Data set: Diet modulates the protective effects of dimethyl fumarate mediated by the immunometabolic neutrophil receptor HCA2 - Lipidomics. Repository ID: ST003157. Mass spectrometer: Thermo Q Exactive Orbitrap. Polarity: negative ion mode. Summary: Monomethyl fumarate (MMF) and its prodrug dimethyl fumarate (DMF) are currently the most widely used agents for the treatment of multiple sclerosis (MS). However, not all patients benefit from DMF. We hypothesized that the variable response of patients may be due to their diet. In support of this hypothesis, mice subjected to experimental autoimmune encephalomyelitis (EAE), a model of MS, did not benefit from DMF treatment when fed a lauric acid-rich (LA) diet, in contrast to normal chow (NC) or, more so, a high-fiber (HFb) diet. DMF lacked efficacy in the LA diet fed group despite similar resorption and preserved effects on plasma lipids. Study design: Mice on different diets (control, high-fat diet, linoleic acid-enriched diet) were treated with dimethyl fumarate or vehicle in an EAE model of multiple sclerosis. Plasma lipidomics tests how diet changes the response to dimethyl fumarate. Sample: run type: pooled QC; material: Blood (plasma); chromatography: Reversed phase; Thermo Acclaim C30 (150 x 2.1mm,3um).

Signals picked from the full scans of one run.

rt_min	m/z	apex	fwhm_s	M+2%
17.12	998.762	1.1e5	16	26
17.12	1147.784	7.3e4	14	39
17.12	1066.751	4.5e4	11	-
17.12	754.580	3.8e4	8	-
17.17	622.617	7.0e5	10	10
17.17	685.614	4.6e5	10	10
17.17	658.595	3.6e5	10	34
17.17	1619.407	6.1e4	8	71
17.17	1002.755	5.7e4	14	29
17.17	1636.398	3.7e4	8	-
17.20	706.639	2.6e5	8	-
17.20	810.643	1.6e5	12	15
17.20	660.633	1.1e5	10	-
17.20	723.630	8.9e4	8	-
17.20	696.611	8.4e4	10	-
17.20	834.643	4.7e4	15	-
17.20	736.611	3.7e4	8	-
17.23	844.647	7.0e4	22	-
17.23	772.626	3.7e4	15	-
17.23	767.542	3.7e4	8	-
17.29	930.701	6.1e4	16	-
17.29	952.742	6.1e4	13	-
17.31	914.690	5.1e5	17	20
17.31	870.706	1.6e5	11	-
17.31	982.677	1.1e5	16	-
17.31	863.716	6.4e4	12	-
17.31	824.701	5.6e4	11	-
17.31	1118.652	4.8e4	16	-
17.35	984.746	5.5e5	12	-
17.35	555.480	1.5e5	11	-
17.35	780.635	1.4e5	11	-
17.35	858.710	1.2e5	11	-
17.35	756.593	9.4e4	11	-
17.35	960.829	8.3e4	7	-
17.35	828.546	8.1e4	9	108
17.35	1050.665	7.7e4	14	-
17.35	794.556	6.6e4	11	-
17.35	812.701	5.8e4	9	-
17.35	974.763	5.4e4	7	-
17.35	978.758	4.9e4	17	-
17.35	766.567	4.7e4	10	-
17.35	1188.706	4.3e4	11	-
17.35	832.544	4.3e4	9	-
17.35	822.641	4.2e4	9	-
17.35	1186.639	4.2e4	14	-
17.35	748.567	3.8e4	9	-
17.37	729.639	8.2e5	11	12
17.37	677.553	4.2e5	11	14
17.37	756.675	1.4e5	11	-
17.37	1052.732	1.3e5	11	19
17.37	794.595	9.2e4	9	-
17.37	826.627	8.3e4	7	-
17.37	726.663	8.2e4	11	-
17.37	722.669	6.8e4	14	-
17.37	1120.720	6.5e4	12	-
17.37	1165.770	6.0e4	18	-
17.37	765.560	4.4e4	9	-
17.37	768.674	4.0e4	14	-
17.37	758.648	3.8e4	12	-
17.37	894.663	3.8e4	10	-
17.41	1010.762	2.4e5	14	-
17.41	724.649	1.4e5	12	-
17.41	762.529	1.2e5	12	-
17.41	796.522	9.8e4	10	97
17.41	928.801	6.2e4	8	-
17.41	1078.748	5.2e4	12	-
17.41	749.613	4.9e4	10	-
17.41	762.561	4.7e4	10	73
17.41	1085.778	3.9e4	10	-
17.41	1316.243	3.8e4	7	-
17.44	779.540	1.6e5	12	-
17.44	738.665	1.2e5	15	-
17.44	769.511	9.8e4	12	34
17.44	692.659	6.3e4	12	-
17.44	714.543	4.2e4	10	104
17.44	1072.762	3.7e4	10	-
17.46	664.628	9.4e4	14	-
17.46	710.635	5.5e4	16	-
17.49	1009.688	1.4e5	18	18
17.49	813.690	1.0e5	16	-
17.49	1078.678	6.0e4	20	-
17.52	941.700	2.4e5	18	16
17.52	696.655	1.0e5	14	-
17.52	836.659	4.8e4	12	-
17.52	742.661	4.7e4	16	-
17.54	870.710	4.3e5	12	17
17.54	824.704	1.5e5	9	15
17.54	784.628	1.4e5	15	-
17.54	887.696	4.9e4	9	-
17.57	1036.778	5.5e4	41	-
17.61	1191.787	7.5e4	23	29
17.61	1692.432	7.4e4	9	-
17.64	960.750	7.4e5	14	20
17.64	1028.736	1.5e5	11	24
17.64	316.949	1.5e5	14	-
17.64	1123.789	1.1e5	22	32
17.64	378.156	1.1e5	9	-
17.64	1054.748	9.8e4	14	-
17.64	812.660	9.2e4	14	-
17.64	1096.724	8.0e4	9	-
17.64	741.868	7.1e4	41	-
17.64	362.169	6.9e4	14	-
17.64	1164.711	6.6e4	9	-
17.64	1232.696	6.2e4	9	-
17.64	582.885	5.0e4	14	-
17.64	1060.778	4.8e4	17	-
17.64	1122.736	4.7e4	12	-
17.64	1300.684	4.6e4	9	-
17.64	766.699	3.7e4	9	-
17.68	986.764	4.2e5	14	-
17.68	678.646	1.2e5	10	-
17.68	1190.724	3.9e4	16	-
17.73	726.290	9.2e4	11	-
17.73	834.646	8.5e4	9	-
17.73	1048.767	8.1e4	15	-
17.73	900.713	7.1e4	26	-
17.73	716.261	6.6e4	11	49
17.73	626.364	6.1e4	9	-
17.77	982.800	1.3e5	8	23
17.77	1149.804	7.1e4	26	40
17.80	636.634	4.9e5	10	11
17.80	699.630	2.6e5	12	11
17.80	786.643	2.4e5	17	16
17.80	672.611	2.4e5	10	34
17.80	652.629	1.2e5	10	-
17.80	720.656	9.4e4	10	-
17.80	854.632	6.1e4	17	-
17.80	1009.805	4.3e4	17	-
17.80	674.650	4.0e4	10	-
17.80	922.622	3.8e4	13	-
17.86	936.749	5.4e4	14	-
17.90	736.686	1.4e5	11	-
17.90	782.692	7.3e4	13	-
17.90	963.766	4.7e4	22	-
17.93	680.659	2.9e5	14	10
17.93	726.665	2.9e5	13	13
17.93	874.693	1.5e5	22	23
17.93	836.657	1.4e5	12	19
17.93	716.635	1.0e5	13	34
17.93	743.655	6.5e4	14	-
17.93	810.644	4.1e4	15	-
17.97	738.664	3.1e5	12	15
17.97	808.615	2.5e5	11	-
17.97	942.814	2.4e5	9	22
17.97	776.576	1.3e5	11	63
17.97	730.556	1.2e5	11	-
17.97	694.700	7.4e4	11	-
17.97	1351.177	6.6e4	9	-
17.97	392.390	6.5e4	9	-
17.97	752.680	4.5e4	15	-
17.97	1765.442	4.3e4	9	-
17.97	1024.769	3.7e4	22	-
17.97	1024.858	3.7e4	18	-
18.02	793.554	4.5e5	11	13
18.02	783.526	2.9e5	11	36
18.02	708.653	2.6e5	12	-
18.02	762.625	2.5e5	12	12
18.02	810.536	2.5e5	11	104
18.02	1334.246	2.1e5	9	69
18.02	776.544	2.0e5	12	-
18.02	1344.274	2.0e5	9	-
18.02	710.668	1.9e5	13	-
18.02	731.557	1.1e5	11	-
18.02	771.665	8.1e4	11	38
18.02	728.558	8.0e4	11	-
18.02	807.570	5.4e4	9	-
18.02	746.647	4.9e4	13	-
18.02	848.680	3.8e4	22	-
18.02	707.615	3.8e4	9	-
18.05	1004.772	1.5e5	10	-
18.05	924.711	9.2e4	19	31
18.05	756.675	8.5e4	14	-
18.05	1072.757	5.0e4	7	-
18.05	1074.773	4.7e4	16	-
18.05	976.775	4.1e4	15	-
18.07	884.723	1.5e5	9	16
18.07	758.610	4.6e4	8	-
18.07	974.763	4.5e4	14	-
18.07	838.717	4.3e4	7	-
18.10	887.728	1.2e5	19	17
18.10	1030.790	4.7e4	12	-
18.14	812.659	7.1e4	12	-
18.14	859.669	5.8e4	7	-
18.16	890.691	1.1e5	19	19
18.19	916.707	1.8e5	21	18
18.19	980.777	8.4e4	11	25
18.19	984.696	4.2e4	20	-
18.25	1012.780	5.0e5	13	-
18.25	1080.766	9.8e4	13	-
18.25	1148.754	5.1e4	13	-
18.29	1216.740	4.4e4	13	-
18.29	1011.768	4.3e4	16	-
18.29	1841.464	4.1e4	9	-
18.34	1038.794	1.2e5	17	-
18.34	795.573	6.9e4	8	-
18.36	650.649	8.3e5	10	12
18.36	686.626	5.7e5	10	34
18.36	713.645	5.7e5	10	11
18.36	868.744	1.6e5	10	-
18.36	666.645	8.0e4	15	-
18.36	785.543	4.1e4	8	-
18.36	792.713	4.1e4	8	-
18.36	764.642	3.7e4	10	-
18.36	812.554	3.6e4	8	-
18.40	886.739	3.9e4	9	-
18.40	1136.929	3.6e4	39	48
18.43	862.614	9.3e4	11	24
18.43	766.697	6.9e4	17	-
18.43	879.605	4.7e4	12	-
18.47	740.681	2.0e5	13	13
18.47	694.675	2.0e5	15	-
18.47	1151.820	1.0e5	17	30
18.47	730.653	7.7e4	13	39
18.47	757.671	5.7e4	15	-
18.49	724.686	1.2e5	13	-
18.49	1011.820	1.1e5	19	-
18.49	770.692	5.6e4	11	-
18.49	985.800	5.2e4	16	-
18.49	760.663	3.6e4	9	-
18.52	662.649	4.8e5	9	13
18.52	698.626	3.3e5	9	33
18.52	725.645	3.2e5	9	14
18.52	1056.766	2.1e5	11	32
18.52	1124.754	1.1e5	11	40
18.52	938.761	9.8e4	11	-
18.52	1192.741	9.2e4	11	33
18.52	692.660	6.8e4	11	-
18.52	1260.727	6.7e4	14	46
18.52	1328.716	4.9e4	14	35
18.52	1464.691	4.6e4	9	-
18.52	1396.705	4.3e4	19	-
18.52	767.701	4.1e4	16	-
18.52	1037.783	3.6e4	17	-
18.56	1014.794	2.7e5	27	-
18.56	1082.779	5.8e4	40	-
18.56	794.728	3.9e4	8	-
18.58	844.745	7.2e4	9	-
18.58	1915.481	4.6e4	10	-
18.58	870.761	4.5e4	9	-
18.58	1917.480	4.4e4	10	-
18.62	986.800	6.4e4	95	-
18.67	1010.840	1.5e5	18	-
18.67	598.856	1.2e5	167	-
18.67	743.603	1.0e5	11	-
18.67	612.872	8.9e4	31	-
18.67	680.859	8.0e4	141	-
18.67	748.847	6.8e4	150	-
18.67	1078.831	6.0e4	102	-
18.67	830.844	4.9e4	94	-
18.67	898.832	4.0e4	103	-
18.72	964.779	1.2e5	21	23
18.72	394.892	1.2e5	22	-
18.72	666.844	1.1e5	141	-
18.72	991.796	1.0e5	30	-
18.72	378.155	9.8e4	17	-
18.72	918.811	8.1e4	105	-
18.72	734.831	7.7e4	184	-
18.72	530.868	6.8e4	161	-
18.72	802.820	6.3e4	165	-
18.72	816.835	5.8e4	177	-
18.72	544.883	5.0e4	103	-
18.72	870.807	4.5e4	165	-
18.72	1146.819	4.4e4	100	-
18.72	442.896	4.0e4	17	-
18.72	462.880	3.7e4	102	-
18.72	672.863	3.7e4	19	-
18.76	814.674	4.7e4	17	-
18.76	884.823	4.2e4	158	-
18.81	1054.785	4.1e4	117	-
18.86	710.672	1.0e5	13	-
18.86	1990.501	4.3e4	8	-
18.86	1032.812	4.2e4	19	-
18.90	505.502	1.7e5	13	-
18.90	680.661	1.3e5	10	-
18.90	754.698	8.0e4	13	-
18.90	708.693	6.2e4	16	-
18.90	664.666	3.8e4	10	-
18.95	738.704	1.8e5	13	12
18.95	774.681	4.7e4	12	35
18.98	784.710	8.2e4	10	-
19.03	722.672	1.8e5	12	-
19.03	676.666	8.3e4	10	-
19.03	712.643	5.2e4	12	-
19.03	739.663	3.8e4	10	-
19.07	1040.811	1.6e5	13	-
19.07	1108.797	3.8e4	18	-
19.15	887.704	7.8e4	11	-
19.15	902.728	4.3e4	26	-
19.20	820.745	9.2e4	11	-
19.20	1012.731	5.1e4	14	-
19.20	918.721	4.3e4	26	-
19.25	648.368	1.2e5	45	34
19.25	1042.826	1.0e5	34	-
19.25	846.761	6.1e4	14	-
19.25	732.463	6.1e4	45	-
19.25	715.462	4.0e4	51	-
19.29	1016.812	2.7e5	28	-
19.29	676.399	1.8e5	32	36
19.29	704.430	1.0e5	30	42
19.29	658.397	9.5e4	50	-
19.29	966.790	8.6e4	13	-
19.29	724.687	7.6e4	13	-
19.29	687.431	6.7e4	43	-
19.29	1084.799	5.9e4	28	54
19.29	742.491	5.0e4	61	-
19.29	1136.929	4.1e4	37	46
19.29	1164.962	3.6e4	34	-
19.34	768.713	1.9e5	13	-
19.34	722.707	1.5e5	13	-
19.34	794.728	8.5e4	13	-
19.34	758.684	5.3e4	10	-
19.38	942.855	1.2e5	112	-
19.38	752.717	8.1e4	8	-
19.38	1013.829	8.0e4	24	25
19.38	822.760	5.3e4	16	-
19.38	720.690	3.8e4	10	-
19.41	992.811	8.7e4	18	-
19.41	1039.853	3.9e4	16	36
19.47	999.725	2.6e5	10	28
19.47	864.838	6.4e4	114	-
19.47	666.370	5.8e4	32	83
19.47	988.728	5.6e4	16	-
19.47	768.903	3.9e4	103	-
19.47	638.339	3.8e4	58	-
19.47	694.401	3.7e4	43	-
19.51	1019.830	6.9e4	29	-
19.51	888.883	5.1e4	100	-
19.51	848.867	3.6e4	98	-
19.55	578.870	2.6e5	59	-
19.55	860.852	2.4e5	110	7
19.55	316.948	1.8e5	62	-
19.55	466.939	1.4e5	84	-
19.55	592.886	9.3e4	62	-
19.55	630.888	8.7e4	56	-
19.55	580.868	8.4e4	59	-
19.55	698.875	8.2e4	70	-
19.55	712.891	4.2e4	75	-
19.55	604.873	4.0e4	70	-
19.60	656.887	8.0e5	59	5
19.60	724.875	5.7e5	77	5
19.60	602.915	4.7e5	62	6
19.60	792.864	3.9e5	110	-
19.60	670.903	3.7e5	56	4
19.60	452.924	3.6e5	62	4
19.60	738.891	2.9e5	72	6
19.60	646.858	2.3e5	56	32
19.60	806.879	2.1e5	114	-
19.60	714.847	1.8e5	75	-
19.60	384.936	1.7e5	62	-
19.60	996.827	1.4e5	102	-
19.60	782.835	1.3e5	98	36
19.60	605.890	1.2e5	70	-
19.60	537.902	1.1e5	59	-
19.60	673.879	9.4e4	114	-
19.60	850.823	9.2e4	98	-
19.60	616.930	9.0e4	59	-
19.60	1064.815	8.7e4	116	-
19.60	684.918	8.3e4	54	-
19.60	796.850	6.9e4	103	-
19.60	752.906	6.9e4	67	-
19.60	548.943	6.9e4	62	-
19.60	716.844	6.6e4	65	-
19.60	700.914	6.4e4	100	-
19.60	766.863	6.0e4	77	-
19.60	626.876	5.5e4	51	-
19.60	820.895	5.4e4	106	-
19.60	1132.803	5.4e4	110	-
19.60	762.854	5.3e4	70	-
19.60	769.091	5.2e4	78	-
19.60	837.079	5.2e4	75	-
19.60	956.871	4.9e4	100	-
19.60	834.853	4.8e4	94	-
19.60	809.854	4.7e4	114	-
19.60	619.905	4.7e4	56	-
19.60	1000.813	4.6e4	98	-
19.60	558.888	4.4e4	51	-
19.60	551.918	3.7e4	62	-
19.64	510.882	1.8e5	62	-
19.64	874.867	1.6e5	100	-
19.64	660.874	9.0e4	56	-
19.64	632.926	7.5e4	75	-
19.64	564.938	7.2e4	62	-
19.64	524.898	6.3e4	62	-
19.64	694.867	5.4e4	100	-
19.64	398.951	4.3e4	59	-
19.64	568.841	3.9e4	54	-
19.64	687.893	3.9e4	75	-
19.69	562.900	6.1e4	59	-
19.69	442.895	5.3e4	62	-
19.69	469.914	4.3e4	62	-
19.69	535.930	4.1e4	62	-
19.69	704.819	4.0e4	67	-
19.73	862.687	1.1e5	11	-
19.73	1044.840	7.6e4	35	-
19.73	782.727	7.1e4	11	-
19.73	736.721	5.8e4	11	-
19.78	766.732	6.6e4	11	-
19.78	932.827	5.3e4	112	-
19.78	1449.983	4.1e4	19	-
19.78	780.880	3.8e4	103	-
